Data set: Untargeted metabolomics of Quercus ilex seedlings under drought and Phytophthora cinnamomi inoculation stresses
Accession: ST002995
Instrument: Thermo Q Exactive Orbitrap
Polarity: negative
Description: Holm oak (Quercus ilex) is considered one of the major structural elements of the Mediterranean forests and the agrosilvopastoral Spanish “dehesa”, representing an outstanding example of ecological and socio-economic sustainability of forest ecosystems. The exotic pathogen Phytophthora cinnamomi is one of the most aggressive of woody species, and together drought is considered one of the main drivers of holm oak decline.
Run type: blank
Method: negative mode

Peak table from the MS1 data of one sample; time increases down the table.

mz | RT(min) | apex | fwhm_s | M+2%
358.8190 | 13.39 | 1.0e6 | 27 | -
278.8550 | 13.39 | 4.8e5 | 22 | -
193.9515 | 13.39 | 4.4e5 | 11 | -
214.8788 | 13.39 | 3.1e5 | 11 | -
324.8602 | 13.39 | 2.9e5 | 28 | -
238.8627 | 13.39 | 2.4e5 | 7 | -
242.8943 | 13.39 | 2.2e5 | 2 | -
389.7980 | 13.39 | 1.6e5 | 10 | -
296.8941 | 13.39 | 1.6e5 | 11 | -
413.8216 | 13.39 | 5.5e5 | 18 | -
444.8196 | 13.39 | 3.7e5 | 39 | -
363.8448 | 13.39 | 3.4e5 | 20 | -
298.8667 | 13.39 | 1.8e5 | 10 | -
194.9553 | 13.40 | 1.9e5 | 3 | -
113.0256 | 13.40 | 1.9e5 | 7 | -
112.9718 | 13.40 | 4.7e5 | 3 | -
97.4225 | 13.40 | 2.7e5 | 3 | -
466.8007 | 13.40 | 2.1e5 | 23 | -
345.8341 | 13.41 | 1.5e6 | 37 | -
426.8062 | 13.41 | 2.4e5 | 25 | -
248.8653 | 13.41 | 2.3e5 | 53 | -
445.7593 | 13.41 | 1.5e5 | 23 | -
434.8164 | 13.41 | 3.0e5 | 21 | -
410.7905 | 13.42 | 5.8e5 | 25 | -
143.9351 | 13.42 | 1.9e5 | 27 | -
443.8115 | 13.43 | 1.1e6 | 44 | -
112.9719 | 13.43 | 3.5e5 | 4 | -
208.9618 | 13.43 | 1.9e5 | 10 | -
356.8235 | 13.43 | 1.6e5 | 17 | -
195.9503 | 13.43 | 1.5e5 | 7 | -
465.7935 | 13.44 | 7.3e5 | 39 | -
367.8160 | 13.44 | 5.9e5 | 23 | -
151.8963 | 13.44 | 3.2e5 | 36 | -
432.7722 | 13.44 | 2.7e5 | 16 | -
142.9462 | 13.44 | 2.0e5 | 20 | -
194.9555 | 13.44 | 1.7e5 | 3 | -
327.8235 | 13.44 | 1.7e5 | 21 | -
275.8524 | 13.44 | 1.7e5 | 11 | -
361.8498 | 13.44 | 3.2e5 | 21 | -
239.8963 | 13.45 | 1.0e6 | 41 | -
